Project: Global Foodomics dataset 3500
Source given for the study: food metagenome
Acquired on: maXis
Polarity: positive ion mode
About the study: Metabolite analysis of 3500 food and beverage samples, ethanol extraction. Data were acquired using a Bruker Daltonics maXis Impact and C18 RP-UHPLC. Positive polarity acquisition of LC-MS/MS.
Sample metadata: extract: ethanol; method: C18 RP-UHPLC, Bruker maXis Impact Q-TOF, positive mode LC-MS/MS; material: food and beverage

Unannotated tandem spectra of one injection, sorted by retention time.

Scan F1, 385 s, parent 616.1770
[184.0734, 1], [188.0890, 2], [311.2568, 2], [322.1484, 2], [393.9723, 3], [413.9792, 1], [415.9719, 2], [455.9890, 2], [498.1482, 2], [540.0098, 5], [555.1700, 2], [556.1682, 2], [557.1652, 28], [558.0150, 3], [558.1672, 12], [614.1849, 6], [616.1766, 100]

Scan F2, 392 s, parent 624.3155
[112.0757, 11], [164.1069, 2], [169.0650, 6], [197.0599, 4], [199.0755, 6], [227.0705, 54], [228.0742, 8], [312.1599, 100], [313.1632, 20], [314.1662, 3], [477.9888, 2], [540.0060, 7], [558.0157, 2], [622.0290, 61]

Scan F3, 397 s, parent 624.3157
[227.0694, 3], [312.1595, 5], [455.9878, 2], [475.9944, 2], [477.9900, 4], [540.0063, 10], [558.0162, 4], [622.0294, 100]

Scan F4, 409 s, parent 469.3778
[86.0974, 9], [87.0976, 4], [104.1078, 43], [105.1115, 5], [124.9998, 29], [140.0720, 7], [166.0640, 8], [181.0256, 15], [184.0726, 100], [185.0778, 7], [240.1016, 23], [246.1836, 30], [264.1990, 4], [466.3306, 72], [467.3343, 26]

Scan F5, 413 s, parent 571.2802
[104.1072, 4], [125.0003, 4], [184.0736, 100], [185.0759, 5], [201.0549, 17], [202.0597, 2], [258.1092, 3], [286.1438, 21], [287.1477, 4], [480.3477, 4], [571.2827, 2]

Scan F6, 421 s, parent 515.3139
[86.0971, 5], [104.1074, 35], [146.9814, 17], [184.0753, 5], [198.9685, 2], [212.0525, 2], [313.2734, 24], [314.2771, 3], [334.9636, 2], [415.2194, 2], [449.1968, 2], [459.2491, 100], [460.2535, 14], [478.3300, 9], [479.3309, 3], [485.7777, 5], [486.2752, 2], [515.3138, 4]

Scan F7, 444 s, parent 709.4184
[133.1001, 6], [135.0437, 29], [135.1177, 15], [136.0463, 3], [161.0589, 4], [175.0760, 2], [215.1068, 4], [234.1852, 9], [255.1378, 24], [256.1407, 6], [257.1548, 3], [283.1320, 2], [356.2218, 100], [357.2253, 19]

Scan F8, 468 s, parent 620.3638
[247.9328, 3], [269.9394, 3], [287.9491, 2], [289.9427, 6], [291.9400, 3], [329.9591, 2], [331.9539, 10], [333.9501, 3], [349.9656, 3], [351.9609, 6], [353.9586, 4], [371.9686, 2], [393.9685, 14], [411.9833, 3], [413.9762, 10], [415.9718, 10], [455.9854, 19], [457.9812, 8], [475.9945, 19], [477.9893, 36], [478.9891, 3], [494.0031, 3], [540.0062, 100], [541.0098, 8], [558.0168, 29], [559.0221, 6], [602.0254, 2], [620.3604, 8]

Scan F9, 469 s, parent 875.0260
[89.0613, 4], [133.0862, 22], [177.1119, 6], [307.2626, 29], [308.2666, 12], [309.2788, 9], [481.2612, 4], [525.2937, 4], [569.3160, 4], [789.5220, 4], [808.4760, 6], [871.5118, 4], [872.0043, 8], [873.0187, 6], [873.5003, 5], [875.0205, 100]

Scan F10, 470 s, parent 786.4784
[89.0601, 3], [133.0866, 7], [184.0731, 100], [185.0769, 6], [307.2672, 19], [308.2682, 4], [309.2726, 3], [525.2797, 3], [783.4459, 3], [783.9600, 5], [784.4622, 3], [784.5792, 5], [786.4677, 53]

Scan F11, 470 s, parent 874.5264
[89.0605, 4], [133.0848, 13], [177.1140, 6], [184.0733, 3], [195.1298, 4], [307.2643, 34], [308.2647, 4], [309.2784, 12], [310.2829, 6], [349.1836, 3], [393.2087, 5], [437.2342, 4], [463.2698, 4], [569.3098, 4], [871.5117, 9], [872.0078, 5], [872.5070, 5], [872.9946, 5], [874.5174, 100]

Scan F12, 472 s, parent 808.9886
[89.0601, 14], [133.0851, 23], [184.0731, 11], [307.2642, 39], [308.2663, 9], [309.2805, 34], [310.2820, 6], [331.1750, 6], [805.9727, 7], [808.9807, 100]

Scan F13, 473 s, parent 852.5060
[133.0847, 10], [177.1101, 7], [184.0722, 6], [307.2605, 36], [308.2686, 8], [309.2769, 25], [333.2774, 5], [569.3074, 7], [849.4925, 10], [849.9992, 12], [850.5007, 8], [852.5022, 100]

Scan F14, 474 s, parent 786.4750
[89.0598, 2], [133.0854, 10], [177.1087, 2], [184.0742, 100], [185.0744, 5], [307.2642, 13], [308.2684, 3], [309.2808, 14], [310.2844, 3], [481.2628, 2], [524.3616, 2], [782.8121, 3], [783.4510, 4], [783.9607, 5], [784.4666, 3], [786.4667, 38]

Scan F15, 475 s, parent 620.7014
[166.0853, 4], [269.9354, 3], [289.9455, 10], [291.9362, 3], [309.2796, 3], [309.9494, 3], [331.9548, 9], [333.9486, 5], [351.9587, 7], [352.9420, 3], [353.9592, 4], [354.9429, 3], [373.9612, 4], [393.9712, 25], [395.9663, 5], [411.9810, 4], [413.9769, 13], [415.9712, 11], [455.9846, 16], [456.9916, 3], [457.9826, 4], [475.9933, 22], [477.9904, 33], [540.0063, 100], [541.0102, 10], [558.0181, 32], [559.0240, 5], [620.6996, 9]

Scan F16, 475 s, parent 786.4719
[89.0598, 3], [133.0869, 10], [177.1107, 2], [184.0738, 100], [185.0772, 11], [307.2594, 11], [308.2653, 3], [309.2776, 13], [463.2473, 3], [782.8007, 3], [783.4632, 4], [783.9567, 3], [784.4607, 4], [784.5820, 3], [784.9636, 4], [786.4670, 31]

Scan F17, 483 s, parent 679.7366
[89.0600, 5], [133.0849, 5], [177.1135, 3], [184.0724, 22], [265.2535, 5], [305.1544, 2], [309.2787, 50], [310.2828, 11], [349.1832, 3], [393.2113, 5], [437.2332, 6], [481.2589, 8], [482.2666, 3], [525.2898, 6], [526.2908, 3], [535.4772, 4], [569.3171, 8], [570.3152, 2], [582.3058, 3], [613.3412, 5], [635.3543, 3], [663.0560, 3], [676.8992, 3], [677.4039, 16], [677.7289, 10], [677.9175, 7], [678.0637, 11], [679.7347, 100]

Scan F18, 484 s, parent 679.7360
[89.0598, 8], [95.0874, 3], [97.1047, 3], [133.0839, 7], [135.1183, 4], [149.1315, 6], [177.1128, 5], [184.0733, 37], [265.2516, 6], [277.0948, 3], [309.2786, 66], [310.2820, 22], [331.1736, 4], [349.1861, 3], [393.2091, 6], [437.2348, 6], [481.2597, 4], [525.2939, 9], [535.4705, 5], [536.4691, 3], [569.3208, 8], [613.3321, 7], [677.4001, 26], [677.7298, 24], [677.9065, 16], [678.0690, 6], [678.1408, 3], [679.7330, 100]

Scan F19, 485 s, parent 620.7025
[289.9457, 4], [309.2790, 17], [310.2802, 4], [329.9610, 4], [331.9517, 12], [333.9462, 3], [349.9648, 4], [351.9586, 7], [353.9557, 6], [391.9730, 4], [393.9716, 18], [413.9764, 11], [414.9633, 3], [415.9716, 10], [455.9874, 21], [457.9795, 7], [475.9950, 24], [476.9925, 3], [477.9884, 35], [478.9797, 5], [481.2581, 3], [540.0048, 100], [541.0082, 12], [558.0161, 39], [559.0171, 5], [618.6943, 7], [619.0239, 5], [620.6966, 26]

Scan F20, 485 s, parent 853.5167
[87.0454, 2], [89.0604, 4], [131.0687, 1], [133.0852, 12], [155.0691, 1], [177.1124, 4], [221.1396, 1], [265.2515, 2], [283.2669, 1], [287.1443, 1], [309.2786, 44], [310.2818, 12], [331.1735, 1], [349.1754, 1], [375.2001, 2], [393.2101, 2], [419.2259, 2], [437.2337, 2], [481.2604, 3], [525.2903, 2], [569.3154, 2], [613.3395, 2], [809.4882, 1], [831.5104, 1], [850.5037, 6], [851.0052, 6], [851.5095, 3], [853.5113, 100]

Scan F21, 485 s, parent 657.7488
[89.0598, 13], [99.0432, 3], [109.1010, 2], [121.1011, 3], [133.0854, 19], [135.1162, 4], [177.1118, 5], [178.1195, 3], [233.0708, 2], [247.2428, 3], [265.2511, 5], [309.2795, 100], [310.2852, 18], [311.2878, 3], [393.2087, 3], [481.2644, 4], [525.3047, 3], [538.2760, 2], [552.6020, 3], [613.3398, 3], [634.0345, 3], [635.3722, 8], [635.7061, 8], [636.3780, 3], [647.3422, 2], [655.3880, 5], [655.8914, 7], [656.0473, 3]

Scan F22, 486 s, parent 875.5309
[87.0446, 2], [89.0590, 4], [133.0859, 9], [137.0608, 1], [155.0692, 1], [177.1110, 5], [265.2541, 1], [287.1395, 1], [309.2790, 47], [310.2820, 13], [311.2844, 2], [331.1764, 1], [349.1849, 2], [375.2013, 2], [393.2102, 2], [419.2269, 1], [437.2365, 2], [481.2635, 2], [525.2911, 2], [569.3146, 3], [613.3422, 1], [831.4965, 2], [853.5158, 1], [872.5150, 5], [873.0192, 5], [873.5201, 5], [874.0187, 2], [875.5258, 100]

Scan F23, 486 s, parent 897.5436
[89.0604, 5], [133.0858, 14], [177.1112, 4], [265.2536, 1], [305.1576, 2], [309.2789, 46], [310.2813, 11], [331.1755, 1], [349.1856, 2], [375.2028, 1], [393.2086, 2], [419.2289, 2], [437.2366, 1], [481.2611, 3], [507.2759, 1], [525.2900, 2], [569.3148, 2], [613.3445, 1], [831.4926, 1], [832.0044, 1], [853.5222, 1], [854.0235, 1], [875.5231, 1], [894.5300, 4], [895.0353, 5], [895.5321, 4], [896.0315, 2], [897.5380, 100]

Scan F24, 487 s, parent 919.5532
[89.0600, 3], [113.0584, 1], [133.0851, 10], [175.0952, 1], [177.1121, 6], [265.2542, 2], [287.1511, 1], [305.1605, 1], [309.2791, 48], [310.2826, 12], [311.2835, 2], [353.3039, 1], [375.2071, 1], [393.2113, 1], [419.2331, 1], [437.2375, 2], [481.2646, 2], [525.2894, 2], [569.3162, 2], [613.3428, 1], [831.9877, 1], [853.5124, 2], [854.0166, 2], [916.5402, 5], [917.0436, 8], [917.5533, 3], [918.0522, 1], [919.5511, 100]

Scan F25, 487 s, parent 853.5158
[87.0443, 1], [89.0607, 5], [133.0863, 9], [137.0606, 1], [155.0712, 1], [177.1117, 6], [265.2505, 1], [305.1537, 1], [309.2787, 43], [310.2811, 11], [311.2851, 1], [331.1758, 1], [349.1843, 2], [353.3040, 1], [375.2020, 2], [393.2108, 1], [419.2308, 1], [437.2354, 2], [481.2603, 2], [525.2875, 3], [569.3154, 2], [613.3444, 1], [787.9724, 1], [850.5018, 6], [851.0027, 7], [851.5139, 3], [852.0019, 2], [853.5119, 100]

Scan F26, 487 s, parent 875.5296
[87.0422, 1], [89.0602, 3], [131.0693, 1], [133.0855, 8], [155.0689, 2], [177.1106, 5], [265.2500, 1], [287.1483, 1], [305.1613, 1], [309.2788, 49], [310.2831, 12], [311.2857, 2], [349.1814, 2], [353.3059, 1], [393.2081, 2], [437.2376, 2], [481.2614, 3], [525.2870, 2], [569.3154, 2], [613.3364, 1], [809.4887, 1], [831.9980, 1], [872.5172, 4], [873.0157, 5], [873.4705, 1], [873.5220, 3], [874.0208, 2], [875.5253, 100]

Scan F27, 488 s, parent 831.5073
[87.0451, 1], [89.0602, 5], [133.0870, 10], [177.1117, 3], [184.0734, 1], [221.1373, 1], [243.1223, 2], [261.1334, 1], [265.2491, 2], [287.1478, 2], [305.1575, 1], [309.2789, 49], [310.2828, 12], [331.1773, 2], [349.1828, 2], [375.2024, 1], [393.2084, 1], [437.2352, 2], [474.2263, 2], [481.2620, 3], [525.2905, 2], [569.3189, 1], [569.3998, 1], [765.4590, 1], [828.4871, 5], [828.9918, 4], [829.4904, 3], [831.4993, 100]

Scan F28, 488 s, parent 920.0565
[89.0605, 5], [131.0716, 1], [133.0859, 11], [177.1128, 5], [265.2556, 2], [309.2793, 52], [310.2827, 11], [311.2869, 1], [349.1878, 1], [375.1963, 1], [393.2139, 1], [437.2362, 1], [481.2606, 2], [525.2880, 3], [569.3124, 2], [613.3381, 1], [853.5103, 3], [854.0121, 3], [854.5087, 2], [875.5308, 2], [897.5459, 1], [898.0405, 2], [916.5425, 5], [917.0431, 4], [917.5577, 4], [918.0529, 2], [918.5459, 2], [920.0520, 100]

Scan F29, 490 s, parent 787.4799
[89.0605, 4], [124.9999, 1], [133.0863, 9], [135.1164, 2], [155.0689, 1], [177.1129, 4], [184.0734, 49], [185.0781, 3], [243.1244, 1], [265.2546, 2], [305.1550, 1], [309.2784, 55], [310.2834, 12], [311.2864, 2], [331.1748, 2], [375.2028, 1], [419.2301, 1], [481.2585, 2], [525.2813, 2], [784.4666, 7], [784.5851, 1], [784.9677, 6], [785.4639, 3], [785.9688, 1], [787.4715, 100]

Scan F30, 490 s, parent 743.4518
[89.0606, 3], [95.0511, 1], [109.1018, 1], [133.0862, 9], [135.1196, 2], [137.0589, 2], [155.0723, 2], [157.0854, 2], [168.0789, 1], [175.0932, 1], [177.1122, 3], [184.0733, 9], [247.2416, 1], [265.2533, 3], [305.1501, 1], [309.2787, 43], [310.2838, 12], [331.1779, 2], [375.2071, 1], [393.2085, 2], [481.2654, 1], [599.5051, 4], [600.5014, 2], [740.4427, 4], [740.9386, 8], [741.4413, 3], [741.9390, 2], [743.4468, 100]
